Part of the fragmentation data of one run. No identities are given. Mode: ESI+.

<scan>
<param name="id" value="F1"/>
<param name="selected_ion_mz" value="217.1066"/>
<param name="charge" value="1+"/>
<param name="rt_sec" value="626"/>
<x>69.0699 83.0490 85.0646 95.0855 101.0595 111.0439 155.0701 156.0727 157.1013 161.0960 173.0809 175.1120 199.0961 217.1057</x>
<relInt>11 20 3 3 11 59 100 5 4 13 82 3 5 79</relInt>
</scan>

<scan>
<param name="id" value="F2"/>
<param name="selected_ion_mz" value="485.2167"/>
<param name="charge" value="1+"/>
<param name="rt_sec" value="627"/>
<x>67.0541 95.0489 149.0957 171.0809 195.0804 197.0958 201.0911 211.0749 225.0908 301.1577 329.1523 343.1681 361.1780 389.1728</x>
<relInt>16 100 16 16 23 39 15 30 20 17 23 17 15 23</relInt>
</scan>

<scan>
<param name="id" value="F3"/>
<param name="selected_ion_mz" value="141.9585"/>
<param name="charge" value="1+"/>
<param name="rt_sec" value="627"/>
<x>56.9648 60.0443 61.0074 70.0125 77.0201 79.0177 81.0694 83.0854 86.0256 88.0228 95.0853 100.9565 101.0544 127.0182</x>
<relInt>7 7 82 100 2 31 2 3 3 3 3 3 2 3</relInt>
</scan>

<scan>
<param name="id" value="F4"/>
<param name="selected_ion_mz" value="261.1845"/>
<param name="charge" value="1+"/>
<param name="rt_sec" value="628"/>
<x>67.0542 75.0258 77.0384 79.0541 91.0541 93.0698 95.0490 107.0490 119.0856 121.0645 131.0855 147.0803 149.0961 261.1847</x>
<relInt>56 30 100 86 34 27 62 60 20 71 22 23 18 71</relInt>
</scan>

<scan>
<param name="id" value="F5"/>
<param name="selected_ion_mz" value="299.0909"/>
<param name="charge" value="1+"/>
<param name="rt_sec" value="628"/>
<x>79.9094 107.0491 142.0235 151.0397 224.9150 243.1018 247.0078 271.0974 293.8319 299.0898</x>
<relInt>2 4 3 3 4 13 3 5 3 100</relInt>
</scan>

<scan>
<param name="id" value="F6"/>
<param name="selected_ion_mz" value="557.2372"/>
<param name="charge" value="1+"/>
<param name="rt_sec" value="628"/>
<x>95.0126 95.0490 105.0699 133.0646 145.1009 161.0595 175.0753 197.0961 205.0491 207.1167 209.0958 223.1115 235.1105 253.1220</x>
<relInt>36 43 19 56 26 100 22 11 35 17 23 10 11 10</relInt>
</scan>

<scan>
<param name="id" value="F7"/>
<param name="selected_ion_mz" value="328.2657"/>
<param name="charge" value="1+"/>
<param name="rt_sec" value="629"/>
<x>75.0260 76.0253 76.0294 89.0416 93.0364 98.9840 107.0524 116.0528 117.0728 242.2301 286.2190 287.2222 304.2291</x>
<relInt>100 2 1 4 9 22 2 1 13 1 16 3 8</relInt>
</scan>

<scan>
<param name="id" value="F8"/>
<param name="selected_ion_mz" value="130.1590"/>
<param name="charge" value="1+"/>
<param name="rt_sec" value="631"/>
<x>68.9935 72.9372 73.0648 75.0260 77.9987 82.9965 87.0040 89.0596 111.9683 112.9667 113.9636 114.9652 127.9793 130.1589</x>
<relInt>3 5 1 2 12 3 9 6 4 12 100 2 9 5</relInt>
</scan>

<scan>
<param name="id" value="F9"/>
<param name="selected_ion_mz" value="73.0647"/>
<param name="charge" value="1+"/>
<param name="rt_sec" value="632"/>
<x>53.8152 60.5189 68.1716 73.0645</x>
<relInt>17 13 17 100</relInt>
</scan>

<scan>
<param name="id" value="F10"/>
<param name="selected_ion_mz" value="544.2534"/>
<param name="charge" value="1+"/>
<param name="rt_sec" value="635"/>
<x>67.0541 74.0962 95.0490 149.0960 191.0717 197.0964 225.0915 295.1336 355.1534 373.1647 389.1722 407.1878 417.1690 493.5186</x>
<relInt>14 13 100 4 4 4 6 7 6 14 5 5 6 4</relInt>
</scan>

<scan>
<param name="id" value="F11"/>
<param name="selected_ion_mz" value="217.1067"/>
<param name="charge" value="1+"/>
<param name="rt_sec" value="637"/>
<x>55.0543 69.0699 83.0489 89.0593 101.0596 111.0439 111.1167 155.0700 156.0732 157.1003 173.0807 174.0840 199.0959 217.1058</x>
<relInt>4 17 24 4 5 41 4 100 3 4 72 5 5 64</relInt>
</scan>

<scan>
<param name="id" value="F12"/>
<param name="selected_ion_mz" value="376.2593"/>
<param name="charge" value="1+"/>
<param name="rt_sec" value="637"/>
<x>75.0260 118.0314 209.1310 224.2368 226.2160 237.1273 274.2191 284.1365 293.1841 297.1464 302.1866 303.7972 325.1414 376.2580</x>
<relInt>37 13 10 9 34 8 7 7 8 7 7 8 8 100</relInt>
</scan>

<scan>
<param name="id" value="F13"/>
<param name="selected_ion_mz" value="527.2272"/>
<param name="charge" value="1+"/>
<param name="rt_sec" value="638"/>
<x>59.0605 67.0543 95.0491 177.0910 185.0959 197.0956 201.0917 225.0912 243.1018 267.1391 295.1321 343.1695 355.1562 361.1782</x>
<relInt>26 18 100 9 5 8 5 12 4 4 11 4 10 4</relInt>
</scan>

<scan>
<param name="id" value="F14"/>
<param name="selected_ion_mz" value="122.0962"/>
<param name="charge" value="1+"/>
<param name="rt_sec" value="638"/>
<x>56.0054 56.9649 61.0074 70.0126 79.0176 81.0697 95.0488 122.0962</x>
<relInt>2 12 28 29 12 8 4 100</relInt>
</scan>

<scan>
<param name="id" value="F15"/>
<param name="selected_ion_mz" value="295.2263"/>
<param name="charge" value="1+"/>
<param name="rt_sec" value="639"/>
<x>73.1053 79.9331 95.0851 115.0390 117.8732 121.1015 129.0182 133.0493 149.0235 157.0494 158.0528 171.1376 172.1409 199.0899</x>
<relInt>3 3 3 31 3 4 18 4 6 100 7 33 4 4</relInt>
</scan>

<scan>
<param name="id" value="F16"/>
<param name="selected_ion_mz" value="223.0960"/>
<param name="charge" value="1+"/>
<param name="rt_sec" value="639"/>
<x>67.0542 95.0490 97.9686 113.9635 129.1383 137.9641 138.9719 140.9614 141.9584 149.0231 150.0269 159.9459 177.0543 182.9614</x>
<relInt>9 16 19 34 21 14 5 10 47 100 6 4 9 6</relInt>
</scan>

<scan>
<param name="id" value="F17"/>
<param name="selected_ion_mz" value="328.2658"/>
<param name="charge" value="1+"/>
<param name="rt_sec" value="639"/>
<x>75.0260 76.0255 76.0293 89.0417 93.0366 98.9839 116.0527 117.0729 242.2282 286.2189 287.2218 304.2300</x>
<relInt>100 3 1 4 9 6 2 12 2 15 2 7</relInt>
</scan>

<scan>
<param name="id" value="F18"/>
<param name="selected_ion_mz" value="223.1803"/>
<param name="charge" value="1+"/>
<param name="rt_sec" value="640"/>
<x>67.0543 72.9370 95.0490 97.9686 113.9636 129.1385 137.9640 140.9614 141.9584 149.0232 150.0269 159.9456 177.0546 182.9620</x>
<relInt>8 5 16 19 45 22 18 9 52 100 6 6 9 7</relInt>
</scan>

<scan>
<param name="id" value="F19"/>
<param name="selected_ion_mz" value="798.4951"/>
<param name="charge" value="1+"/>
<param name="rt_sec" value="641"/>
<x>57.0673 75.0260 76.0256 76.0295 91.0543 93.0365 116.0531 117.0729 286.2189 287.2197 304.2294 328.2649 334.8913 612.6836</x>
<relInt>1 100 2 1 2 6 1 30 20 1 10 10 1 2</relInt>
</scan>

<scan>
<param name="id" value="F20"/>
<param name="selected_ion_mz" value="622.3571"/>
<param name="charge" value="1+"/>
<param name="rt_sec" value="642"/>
<x>62.9912 73.0646 81.0332 89.0596 95.0490 135.1015 151.0754 179.1070 251.1429 439.2117 440.2187 581.2251</x>
<relInt>4 29 5 37 40 100 7 7 6 44 8 6</relInt>
</scan>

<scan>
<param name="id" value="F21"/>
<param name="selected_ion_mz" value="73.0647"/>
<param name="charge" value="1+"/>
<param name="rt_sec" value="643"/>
<x>50.0287 55.0547 57.0336 73.0647</x>
<relInt>16 14 18 100</relInt>
</scan>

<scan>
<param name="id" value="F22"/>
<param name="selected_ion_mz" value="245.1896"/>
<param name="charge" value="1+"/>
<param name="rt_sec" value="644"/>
<x>77.0383 79.0542 105.0699 117.0697 119.0853 131.0855 133.1011 143.0856 157.1004 161.0958 175.1114 185.1311 227.1800 245.1892</x>
<relInt>12 14 10 12 12 15 10 14 10 11 17 10 13 100</relInt>
</scan>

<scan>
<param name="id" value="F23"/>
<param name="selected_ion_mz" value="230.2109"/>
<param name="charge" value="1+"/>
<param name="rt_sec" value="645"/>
<x>58.0653 89.9907 103.9622 111.0442 155.1056</x>
<relInt>62 58 100 71 68</relInt>
</scan>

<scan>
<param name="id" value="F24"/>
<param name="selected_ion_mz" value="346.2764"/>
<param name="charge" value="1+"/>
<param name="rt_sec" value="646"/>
<x>75.0260 76.0255 76.0294 89.0416 93.0365 116.0521 117.0728 230.2109 242.2294 260.2397 286.2191 287.2215 304.2296 305.2321</x>
<relInt>100 3 1 4 7 1 15 3 5 2 60 8 21 3</relInt>
</scan>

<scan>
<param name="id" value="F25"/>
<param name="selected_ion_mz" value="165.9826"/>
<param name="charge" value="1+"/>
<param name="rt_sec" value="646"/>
<x>59.0492 73.0647 76.1004 81.0693 84.9374 84.9595 95.0489 111.0204 124.0874 124.9566 125.9643 142.9664 156.9246</x>
<relInt>38 100 4 5 4 15 4 7 5 50 9 34 4</relInt>
</scan>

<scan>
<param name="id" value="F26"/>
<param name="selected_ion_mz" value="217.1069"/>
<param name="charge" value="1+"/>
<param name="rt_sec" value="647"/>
<x>69.0697 83.0490 89.0596 101.0597 111.0438 133.9292 135.9266 155.0699 156.0739 161.1312 173.0805 191.8164 199.0966 217.1055</x>
<relInt>5 19 3 10 49 3 6 100 5 3 75 3 6 82</relInt>
</scan>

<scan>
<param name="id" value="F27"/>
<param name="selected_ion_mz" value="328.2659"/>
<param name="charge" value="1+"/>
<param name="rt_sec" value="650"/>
<x>75.0260 76.0255 76.0294 89.0416 93.0365 98.9839 107.0521 116.0526 117.0728 242.2289 286.2189 287.2213 304.2293</x>
<relInt>100 4 1 4 8 5 2 1 13 2 15 2 6</relInt>
</scan>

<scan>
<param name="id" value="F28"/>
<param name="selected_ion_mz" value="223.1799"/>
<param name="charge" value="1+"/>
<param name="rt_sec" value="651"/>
<x>67.0542 95.0490 97.9687 113.9635 129.1384 137.9639 138.9719 140.9615 141.9584 149.0231 150.0266 159.9454 177.0543 182.9619</x>
<relInt>10 15 19 36 27 20 5 8 41 100 9 7 8 7</relInt>
</scan>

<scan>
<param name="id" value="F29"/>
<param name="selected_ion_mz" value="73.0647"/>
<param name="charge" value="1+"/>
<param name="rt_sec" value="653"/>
<x>73.0646</x>
<relInt>100</relInt>
</scan>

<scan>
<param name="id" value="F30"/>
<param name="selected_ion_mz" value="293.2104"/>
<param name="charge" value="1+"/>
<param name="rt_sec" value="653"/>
<x>63.9693 79.9536 111.0075 115.0386 129.0179 133.0495 142.9056 157.0493 171.1380 195.1398 221.1161 240.1313 241.1384 293.2109</x>
<relInt>2 3 4 21 21 3 2 100 14 3 21 3 3 19</relInt>
</scan>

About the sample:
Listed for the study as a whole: Bacteria, Fungi
Instrument: Q Exactive Plus
Study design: Thirty wood species were naturally inoculated, wetted and held at high humidity to study how wood extractive chemistry relates to microbial growth. Wood shavings and surface swab extracts were profiled by reverse phase LC-MS/MS.
Method: reverse phase LC-MS/MS, Q Exactive Plus
Material: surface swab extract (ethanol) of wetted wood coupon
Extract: ethanol swab extract
Project: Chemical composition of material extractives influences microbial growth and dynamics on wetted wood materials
